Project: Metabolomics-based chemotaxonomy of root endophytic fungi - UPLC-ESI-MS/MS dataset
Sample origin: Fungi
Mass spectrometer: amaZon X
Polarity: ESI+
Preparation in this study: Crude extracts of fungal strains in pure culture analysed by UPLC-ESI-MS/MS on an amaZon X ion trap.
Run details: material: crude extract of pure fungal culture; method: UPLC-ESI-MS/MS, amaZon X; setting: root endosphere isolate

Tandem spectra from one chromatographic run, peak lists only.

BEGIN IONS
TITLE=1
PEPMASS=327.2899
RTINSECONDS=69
309.210 100
313.115 67
315.803 66
229.266 64
310.138 60
199.034 58
231.051 58
229.975 57
240.054 51
307.975 43
237.022 38
246.116 34
244.101 32
231.284 30
306.993 30
158.991 28
299.209 27
213.866 27
268.115 26
155.053 25
295.119 25
246.990 21
131.021 20
191.147 18
305.927 16
273.053 15
147.060 14
255.272 14
END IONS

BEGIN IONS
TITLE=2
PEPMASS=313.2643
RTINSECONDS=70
237.157 100
219.155 66
295.241 51
296.058 48
102.998 41
219.892 38
233.180 37
138.053 36
268.085 32
224.084 31
227.116 31
165.055 30
296.245 28
239.209 27
123.107 27
238.183 24
257.181 23
128.834 22
132.897 21
293.115 20
294.072 17
176.990 17
245.272 16
186.983 16
121.141 15
228.241 12
194.197 10
213.176 9
END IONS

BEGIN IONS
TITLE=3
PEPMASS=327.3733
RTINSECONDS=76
231.002 100
295.241 54
279.022 36
304.115 33
250.273 30
232.053 30
198.084 27
266.146 26
227.991 25
308.052 25
281.128 24
310.226 22
296.303 20
311.710 19
299.272 19
313.107 19
191.084 18
199.021 17
230.116 15
279.959 15
283.277 14
158.928 14
213.990 12
210.989 12
111.147 12
256.021 10
131.117 10
309.114 9
END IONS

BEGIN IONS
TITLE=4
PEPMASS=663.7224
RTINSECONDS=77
607.292 100
551.203 63
608.252 29
495.200 29
552.272 28
496.226 11
646.027 10
607.464 9
551.453 9
608.567 9
553.134 8
535.647 6
497.186 5
644.802 5
609.238 5
444.901 5
553.371 5
617.775 5
449.218 4
602.678 4
336.105 4
644.996 4
628.956 3
450.209 3
219.053 3
615.898 3
603.992 3
333.997 3
END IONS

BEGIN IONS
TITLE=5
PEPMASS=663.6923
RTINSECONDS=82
607.244 100
551.291 66
608.255 30
496.238 26
495.238 24
552.258 22
607.490 14
553.232 9
641.005 8
363.147 8
379.959 8
525.119 8
617.991 8
334.144 7
336.080 7
495.484 5
299.273 5
600.023 5
628.179 5
648.209 5
597.865 5
627.773 5
497.215 5
410.960 4
470.929 4
601.053 4
550.436 4
597.053 4
END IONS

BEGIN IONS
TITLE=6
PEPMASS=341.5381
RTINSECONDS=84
296.320 100
288.022 95
199.029 79
325.232 75
312.866 59
151.079 53
314.086 52
311.272 49
109.081 48
293.116 46
285.285 41
142.991 37
311.834 25
295.116 24
238.991 23
233.866 22
319.053 22
113.148 22
241.991 19
282.308 18
236.146 17
168.990 15
123.084 15
322.053 14
281.209 13
282.114 12
165.145 10
271.053 9
END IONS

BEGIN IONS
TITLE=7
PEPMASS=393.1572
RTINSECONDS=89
268.104 100
376.263 47
267.136 38
279.101 35
269.148 24
374.178 24
377.307 23
306.959 22
362.209 21
350.709 19
249.101 16
268.897 16
310.304 16
375.258 15
335.356 15
347.178 15
375.928 14
215.116 14
323.210 14
185.039 13
150.021 13
201.053 13
261.058 13
148.964 12
361.209 12
254.083 11
374.738 11
228.851 11
END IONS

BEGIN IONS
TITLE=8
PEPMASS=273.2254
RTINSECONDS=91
231.134 100
202.993 80
220.884 74
221.109 51
229.069 43
255.064 43
209.240 41
189.032 40
204.142 39
139.021 38
161.159 36
245.960 30
227.080 29
191.115 28
254.146 25
144.146 25
217.990 23
267.335 22
245.146 18
225.085 14
186.023 13
233.991 12
145.083 12
176.958 10
229.961 8
199.021 7
156.895 6
257.173 4
END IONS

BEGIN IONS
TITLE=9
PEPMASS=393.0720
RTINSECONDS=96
268.149 100
267.070 68
269.102 55
376.172 53
209.081 45
149.128 40
346.804 31
352.056 28
270.119 25
251.157 23
369.962 23
266.203 22
279.148 22
377.191 21
173.072 21
350.080 19
252.146 18
293.170 18
335.110 17
249.141 17
376.319 16
336.240 16
130.022 16
201.085 14
297.334 14
157.084 13
360.866 13
367.928 13
END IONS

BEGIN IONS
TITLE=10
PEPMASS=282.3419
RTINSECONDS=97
265.212 100
263.262 60
264.139 57
247.308 53
245.234 44
165.162 41
109.039 31
248.220 27
199.210 25
163.147 24
111.149 18
185.022 17
169.210 15
147.049 15
226.991 14
224.865 14
259.803 13
149.128 12
136.979 11
141.172 11
209.084 9
151.053 9
114.140 8
127.022 6
125.054 6
135.030 6
194.991 5
239.178 5
END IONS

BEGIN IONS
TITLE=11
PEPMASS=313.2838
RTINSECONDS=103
267.235 100
257.167 72
265.870 70
100.084 49
148.991 43
268.205 41
192.115 36
108.053 34
258.115 30
159.053 26
109.045 24
293.295 22
258.928 21
146.147 20
294.365 19
111.053 19
227.115 18
259.245 18
126.928 16
295.191 16
123.115 13
239.000 13
251.083 11
138.051 10
207.239 8
252.266 7
172.115 7
213.204 5
END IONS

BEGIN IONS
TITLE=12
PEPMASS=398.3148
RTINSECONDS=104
379.401 100
378.296 79
310.196 63
327.085 60
338.117 51
249.116 42
234.871 40
243.053 39
245.272 39
353.070 33
395.232 30
126.048 28
127.022 28
225.084 28
294.147 28
240.056 27
312.210 27
212.052 25
288.867 25
256.178 24
289.803 24
299.065 23
375.682 23
157.083 22
253.241 22
381.365 20
327.405 20
141.052 19
END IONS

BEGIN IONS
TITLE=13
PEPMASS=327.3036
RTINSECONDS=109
231.053 100
239.060 37
299.022 32
221.929 24
246.019 23
309.714 22
283.053 19
247.022 19
281.147 18
237.115 16
297.209 16
217.132 15
215.084 14
199.009 13
265.335 13
295.009 12
309.085 12
282.272 9
126.993 9
132.115 9
230.064 8
313.148 7
235.990 7
265.958 7
296.271 7
291.302 7
295.186 6
228.990 5
END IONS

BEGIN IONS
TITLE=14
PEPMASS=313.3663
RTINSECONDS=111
126.866 100
109.052 78
267.085 71
296.051 69
253.115 61
281.209 58
258.178 46
157.959 45
278.741 44
173.116 43
171.116 34
118.147 28
219.122 25
144.147 24
294.913 23
211.209 19
200.990 19
256.036 15
243.021 12
257.051 11
111.019 9
140.111 7
221.112 6
295.159 5
133.017 4
282.949 3
100.015 3
229.200 2
END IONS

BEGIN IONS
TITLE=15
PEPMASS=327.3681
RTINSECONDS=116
295.061 100
237.803 96
131.037 75
311.259 73
309.283 71
230.996 63
149.178 50
223.084 46
307.772 45
246.084 43
282.022 43
282.278 41
295.256 40
191.048 39
230.116 38
309.063 37
299.178 36
232.053 32
266.710 29
213.990 29
269.272 26
177.053 26
173.022 25
211.021 22
198.804 20
312.993 19
133.116 18
299.835 17
END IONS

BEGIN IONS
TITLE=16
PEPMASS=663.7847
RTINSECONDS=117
607.284 100
551.185 86
552.297 56
608.276 29
553.308 23
495.207 23
496.172 19
551.416 15
602.254 14
603.134 13
637.991 11
482.053 10
550.209 9
336.066 9
440.835 8
646.370 8
571.522 8
644.757 8
496.458 7
218.063 6
532.053 6
539.115 6
449.305 6
497.228 5
609.390 5
652.772 5
327.085 5
552.652 5
END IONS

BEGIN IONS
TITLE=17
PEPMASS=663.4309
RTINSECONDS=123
607.302 100
551.270 76
495.297 43
552.176 26
496.273 24
599.911 15
608.185 13
555.218 11
497.326 10
336.058 9
441.334 9
332.053 9
545.240 8
334.205 8
483.960 7
449.303 7
549.160 7
626.168 7
552.418 7
336.202 7
590.005 7
551.623 6
439.963 6
382.238 6
607.806 6
529.159 5
322.053 5
425.022 5
END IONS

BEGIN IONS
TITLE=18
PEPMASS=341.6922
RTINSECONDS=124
322.187 100
297.057 76
198.983 70
205.241 61
261.728 59
184.991 59
255.084 57
153.121 57
149.164 57
215.959 57
323.138 55
298.990 47
285.203 46
152.803 44
259.178 44
280.930 43
251.240 38
135.084 32
318.897 29
213.115 27
233.241 25
174.834 24
316.836 22
230.021 22
231.083 18
239.928 18
297.839 18
249.146 12
END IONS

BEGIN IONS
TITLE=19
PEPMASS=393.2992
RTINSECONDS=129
268.056 100
268.226 73
364.153 48
375.319 48
231.147 41
376.258 40
251.171 38
241.148 37
291.141 35
371.116 34
324.116 34
195.119 33
224.147 31
173.008 31
335.117 31
323.054 27
185.209 25
210.178 25
267.242 24
208.991 24
245.053 22
267.056 21
361.303 20
339.178 20
336.897 19
372.335 18
292.213 18
374.992 18
END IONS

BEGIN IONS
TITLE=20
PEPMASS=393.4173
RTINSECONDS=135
268.144 100
375.217 39
200.026 35
376.307 35
267.116 26
270.147 26
372.952 25
375.461 24
211.137 23
284.272 22
148.894 20
371.374 20
222.979 19
143.115 18
280.053 18
334.991 18
293.022 17
269.063 17
238.147 17
251.146 16
212.209 15
308.866 15
174.897 15
171.113 14
231.022 13
265.115 13
359.746 13
321.397 12
END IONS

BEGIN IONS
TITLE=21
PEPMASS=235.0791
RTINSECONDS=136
189.114 100
175.991 36
218.983 32
216.006 29
205.085 24
206.866 24
125.079 22
165.053 21
193.209 19
159.104 16
175.053 14
138.957 12
147.115 9
191.247 9
157.017 8
191.086 7
185.048 7
135.017 6
END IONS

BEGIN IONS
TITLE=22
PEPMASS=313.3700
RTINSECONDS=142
109.092 100
239.209 79
267.055 73
139.055 70
292.834 62
123.084 59
296.334 58
155.053 55
296.803 52
197.022 49
257.241 48
294.084 46
111.053 42
269.241 42
273.897 41
258.241 39
129.084 39
256.053 35
250.053 35
277.303 28
229.022 28
163.053 26
297.304 23
253.307 21
199.178 21
295.309 20
278.083 17
183.958 16
END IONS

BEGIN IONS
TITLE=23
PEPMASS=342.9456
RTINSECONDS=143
285.281 100
323.295 71
325.119 56
324.147 55
236.143 34
103.116 32
307.030 31
314.084 29
282.178 28
255.084 28
251.178 26
312.303 24
198.966 22
209.178 22
227.147 21
247.179 20
240.033 20
299.991 17
320.865 16
199.122 16
233.178 15
267.178 14
297.209 14
283.991 14
131.074 13
205.241 12
311.021 12
269.178 11
END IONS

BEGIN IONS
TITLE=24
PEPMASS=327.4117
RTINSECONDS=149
295.045 100
131.163 99
281.906 79
230.985 51
313.053 45
205.022 39
216.085 39
230.116 37
281.153 35
242.865 34
151.146 34
308.937 34
212.962 33
267.158 31
198.960 30
103.084 27
187.866 24
309.130 19
149.021 15
325.397 13
284.990 13
307.959 13
271.115 11
257.051 9
295.219 8
163.115 7
199.197 6
213.129 5
END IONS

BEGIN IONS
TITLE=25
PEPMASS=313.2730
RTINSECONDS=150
109.042 100
293.866 66
227.022 57
185.084 52
183.147 49
296.184 46
202.993 44
257.172 42
239.178 41
124.109 30
123.115 30
267.147 28
172.990 27
276.835 24
252.897 22
211.084 21
294.245 21
188.147 20
114.084 20
238.240 18
293.178 14
249.147 14
219.180 14
171.113 9
268.240 9
237.181 8
237.030 8
269.110 4
END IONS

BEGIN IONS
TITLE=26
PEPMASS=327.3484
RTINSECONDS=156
308.774 100
269.084 40
230.062 38
324.867 36
131.084 34
199.027 34
305.370 31
230.969 26
285.209 26
281.866 25
253.053 24
303.052 24
304.928 23
272.210 20
217.115 16
295.056 15
246.115 15
310.116 13
294.862 3
END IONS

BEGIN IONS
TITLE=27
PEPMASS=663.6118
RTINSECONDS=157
607.251 100
551.227 83
495.191 38
552.438 31
608.349 26
497.295 13
496.231 12
607.432 12
343.178 8
568.028 7
648.466 7
438.053 7
643.792 6
585.210 6
602.025 6
211.960 6
479.835 6
332.120 6
551.609 6
457.209 5
497.746 5
514.147 5
440.181 5
549.293 5
553.940 5
502.928 4
647.009 4
619.336 4
END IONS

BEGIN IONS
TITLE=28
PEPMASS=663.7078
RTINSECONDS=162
551.222 100
607.282 51
495.279 18
602.298 16
552.273 15
607.011 15
608.303 11
496.208 10
549.267 9
644.721 8
497.260 7
616.647 7
421.459 7
497.924 6
643.961 6
427.928 6
573.798 5
650.618 5
629.334 4
600.960 4
609.180 4
627.052 4
317.022 4
550.253 4
467.491 4
273.178 4
565.929 4
576.085 4
END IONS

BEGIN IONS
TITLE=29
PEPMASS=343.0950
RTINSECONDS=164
137.959 100
326.168 97
322.984 74
325.178 69
326.898 69
312.772 69
209.022 55
335.053 52
109.090 49
329.053 46
308.147 44
198.917 43
283.994 41
323.141 39
285.121 39
234.972 39
231.015 39
311.084 38
299.166 37
130.964 35
273.022 34
297.177 33
284.863 32
186.879 32
217.178 29
195.022 29
270.084 24
229.084 20
END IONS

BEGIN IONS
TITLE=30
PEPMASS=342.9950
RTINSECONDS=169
328.897 100
199.036 66
323.334 62
325.366 54
311.201 52
246.022 46
287.084 43
301.930 42
231.178 42
327.116 39
120.084 34
190.964 33
313.084 31
139.146 31
294.209 29
271.304 25
265.147 23
154.990 22
259.022 18
326.770 15
327.233 14
326.146 13
153.110 9
263.115 9
285.106 7
232.143 6
179.110 6
123.112 4
END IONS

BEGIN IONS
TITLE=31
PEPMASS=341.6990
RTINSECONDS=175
243.960 100
312.118 88
322.100 76
227.084 63
259.178 60
203.092 59
311.055 52
282.148 52
296.303 42
325.241 42
181.116 38
207.179 37
308.023 37
198.959 36
323.012 35
293.838 32
307.147 31
152.084 31
159.209 24
337.740 24
111.054 23
281.053 23
155.115 20
137.022 18
231.115 17
298.959 14
226.020 14
312.286 13
END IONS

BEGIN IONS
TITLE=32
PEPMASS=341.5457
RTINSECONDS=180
296.111 100
325.365 89
151.053 68
225.959 67
318.804 59
327.084 46
330.964 43
222.928 39
166.957 38
323.125 37
322.209 28
312.271 22
267.969 20
322.871 17
329.209 13
243.299 7
END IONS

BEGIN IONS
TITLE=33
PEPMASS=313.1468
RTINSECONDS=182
292.772 100
295.180 98
293.928 49
224.022 40
296.280 39
265.084 39
268.993 38
157.147 36
149.022 33
103.084 33
285.085 32
268.334 32
163.108 31
187.927 29
214.209 28
210.178 18
250.928 16
145.145 16
263.802 16
111.147 15
151.115 13
235.989 12
177.145 11
123.085 11
219.083 9
186.024 9
297.302 8
135.146 8
END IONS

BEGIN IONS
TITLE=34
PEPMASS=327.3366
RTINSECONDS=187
283.181 100
200.001 100
267.084 58
301.021 57
177.209 49
231.027 48
259.240 48
199.059 47
284.866 41
205.241 38
131.080 38
281.241 36
309.240 33
229.991 32
135.022 32
161.965 29
260.084 29
240.959 25
231.990 24
239.897 24
311.303 24
193.178 20
302.959 18
132.085 16
303.802 14
265.958 10
258.114 8
189.049 6
END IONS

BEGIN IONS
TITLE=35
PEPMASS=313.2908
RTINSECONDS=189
296.180 100
151.084 95
190.147 90
145.065 88
277.024 72
294.211 65
231.022 65
257.241 63
296.010 62
221.116 60
253.146 54
280.022 54
297.897 53
295.053 47
295.249 42
297.341 38
123.143 32
210.989 27
137.115 27
133.052 26
290.210 23
254.239 21
260.239 14
224.741 13
272.986 11
294.017 9
176.143 7
239.205 7
END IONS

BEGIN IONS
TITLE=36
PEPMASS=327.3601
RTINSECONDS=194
131.120 100
283.230 87
172.210 65
308.003 61
311.026 55
263.989 45
290.959 43
237.866 41
199.129 32
111.116 29
246.022 29
239.178 29
231.045 26
229.053 26
146.866 23
271.897 21
230.136 18
295.082 13
309.152 12
200.116 12
311.959 12
123.084 11
225.116 11
183.020 10
300.114 9
284.302 8
235.799 7
158.017 6
END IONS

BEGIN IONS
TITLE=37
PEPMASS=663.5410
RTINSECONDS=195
551.264 100
607.299 96
552.206 37
608.389 30
495.210 27
496.225 20
337.240 11
497.278 10
566.022 9
550.220 9
512.709 8
454.209 8
551.836 8
553.291 8
647.928 8
327.195 8
334.961 7
635.991 7
609.258 7
568.241 6
608.016 6
549.154 6
618.021 6
583.959 5
336.209 5
528.148 5
625.843 5
511.959 5
END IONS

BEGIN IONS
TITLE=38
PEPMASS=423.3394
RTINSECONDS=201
393.033 100
310.064 63
404.146 59
289.148 53
342.877 50
407.338 46
240.031 41
321.128 35
407.090 31
313.007 30
406.174 25
402.031 25
406.847 24
379.866 24
361.928 22
405.002 21
235.147 21
377.884 20
379.303 20
403.774 17
309.084 16
395.365 16
335.053 15
329.741 14
251.959 14
337.209 13
278.178 13
309.372 12
END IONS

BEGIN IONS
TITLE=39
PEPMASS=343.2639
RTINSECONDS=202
327.191 100
231.037 24
285.166 21
245.084 19
273.116 18
193.022 17
325.068 16
199.035 16
198.788 14
326.370 13
132.959 10
231.928 8
301.084 8
165.133 8
153.053 8
269.210 7
281.928 7
330.240 7
217.115 7
327.992 6
201.116 6
250.928 5
238.178 5
326.002 5
290.116 5
302.834 5
326.152 4
102.897 4
END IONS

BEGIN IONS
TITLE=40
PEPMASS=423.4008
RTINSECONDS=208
350.072 100
250.928 78
393.679 74
379.204 69
362.084 66
387.388 59
236.929 51
405.807 50
255.125 48
252.053 48
391.397 47
338.178 47
339.209 46
408.366 45
421.320 42
184.928 40
365.024 38
297.928 35
388.018 34
357.928 34
360.867 33
349.865 32
361.246 32
375.990 31
317.147 30
270.897 30
413.053 28
389.179 27
END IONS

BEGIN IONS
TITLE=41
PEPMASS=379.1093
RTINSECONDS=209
252.165 100
198.991 66
118.990 52
154.897 44
323.274 44
309.235 41
142.022 40
334.085 38
295.167 35
360.082 35
171.082 34
257.992 32
156.964 31
371.053 30
303.897 30
344.991 29
139.085 28
253.221 28
143.053 25
319.959 25
227.178 25
359.306 23
197.208 20
343.021 19
267.084 18
363.240 18
140.991 18
350.990 18
END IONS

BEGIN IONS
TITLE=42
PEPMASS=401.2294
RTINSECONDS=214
313.023 100
382.130 58
383.262 52
132.948 42
177.040 41
359.092 41
380.147 40
354.116 39
145.009 38
207.043 38
203.210 36
295.160 34
251.127 32
241.116 32
195.076 31
385.210 25
133.145 23
269.867 22
383.923 22
188.867 20
163.016 20
201.022 17
382.869 17
357.199 17
313.246 16
327.928 16
363.928 15
399.366 14
END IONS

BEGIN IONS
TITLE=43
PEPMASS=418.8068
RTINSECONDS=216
401.180 100
334.073 24
402.188 15
376.108 11
332.057 6
331.079 4
375.238 3
346.912 2
347.100 2
END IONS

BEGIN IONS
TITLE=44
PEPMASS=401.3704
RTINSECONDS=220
133.116 100
313.148 54
383.166 51
207.064 40
189.020 35
221.003 33
339.080 32
295.110 31
177.112 28
251.082 28
215.160 28
357.130 23
145.109 22
371.053 21
283.085 20
341.024 18
163.154 18
299.866 17
399.145 17
151.052 16
379.036 15
171.165 15
375.334 15
340.029 14
279.053 12
254.147 11
195.125 11
253.169 11
END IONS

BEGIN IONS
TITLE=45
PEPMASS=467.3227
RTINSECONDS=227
450.220 100
449.256 99
448.100 99
263.053 79
423.243 77
361.107 73
445.470 73
332.054 58
330.178 56
438.460 53
424.165 53
451.218 51
336.115 51
379.459 51
269.147 43
408.834 43
449.032 43
339.210 42
447.150 39
334.073 39
351.303 38
335.020 37
341.366 36
353.243 36
431.038 36
403.908 34
400.304 34
431.952 33
END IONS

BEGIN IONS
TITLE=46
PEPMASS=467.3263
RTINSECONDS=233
448.220 100
443.835 93
303.050 90
423.015 73
335.115 66
401.147 61
446.960 60
449.129 59
424.207 59
384.019 58
361.048 55
447.994 48
286.822 48
450.054 48
257.115 45
362.147 42
332.073 42
443.366 42
423.224 40
347.053 38
363.397 38
369.928 37
431.053 32
256.893 31
381.991 30
214.178 29
334.241 29
275.928 27
END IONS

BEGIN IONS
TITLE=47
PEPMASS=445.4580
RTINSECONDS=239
133.050 100
176.962 66
145.096 51
239.123 49
401.191 45
357.199 41
215.009 41
195.047 33
427.175 32
221.065 31
251.087 29
295.156 23
207.076 22
428.138 21
258.899 20
283.241 18
189.088 17
339.168 14
324.147 14
233.014 14
252.115 13
171.005 13
429.033 11
296.096 11
277.085 10
426.857 10
371.022 9
384.155 9
END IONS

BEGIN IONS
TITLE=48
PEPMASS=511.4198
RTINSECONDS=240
467.244 100
492.255 60
291.093 19
465.022 17
493.176 16
243.107 14
423.261 14
361.134 12
449.266 12
469.153 12
380.085 12
444.215 11
468.186 11
331.138 9
465.952 8
362.022 8
491.314 8
199.085 8
424.803 8
403.491 7
446.140 7
421.212 7
405.111 7
367.178 7
288.042 6
257.178 6
457.084 6
451.210 5
END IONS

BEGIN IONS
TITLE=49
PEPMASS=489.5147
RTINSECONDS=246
401.168 100
445.187 90
177.062 83
215.105 68
251.191 52
239.098 52
189.031 43
145.130 35
339.153 33
383.221 32
221.007 30
471.200 30
357.090 30
283.130 27
295.059 27
327.177 21
446.173 20
402.109 17
428.086 17
206.981 16
382.921 15
277.094 15
171.042 14
222.131 12
194.995 11
384.265 11
295.343 11
427.262 11
END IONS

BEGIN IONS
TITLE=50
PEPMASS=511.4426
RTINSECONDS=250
495.060 100
467.211 94
468.215 41
405.291 37
387.789 36
493.131 35
317.137 33
454.034 33
399.053 32
259.990 27
450.192 25
493.398 24
494.271 24
451.274 24
477.276 23
377.084 21
453.142 20
449.303 17
318.147 17
349.866 17
493.897 15
465.026 15
217.271 15
429.178 14
451.965 14
310.057 14
361.068 13
227.053 12
END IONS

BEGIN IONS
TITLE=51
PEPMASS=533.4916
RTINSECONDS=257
489.225 100
189.076 63
295.076 53
283.101 49
445.162 44
251.122 41
177.016 40
215.085 37
339.128 36
221.265 28
401.156 28
220.890 27
340.106 26
383.192 26
239.162 23
177.190 22
446.067 22
490.235 19
265.049 18
256.928 16
512.736 16
338.406 14
195.075 14
327.152 14
361.366 14
171.042 13
425.973 13
471.157 13
END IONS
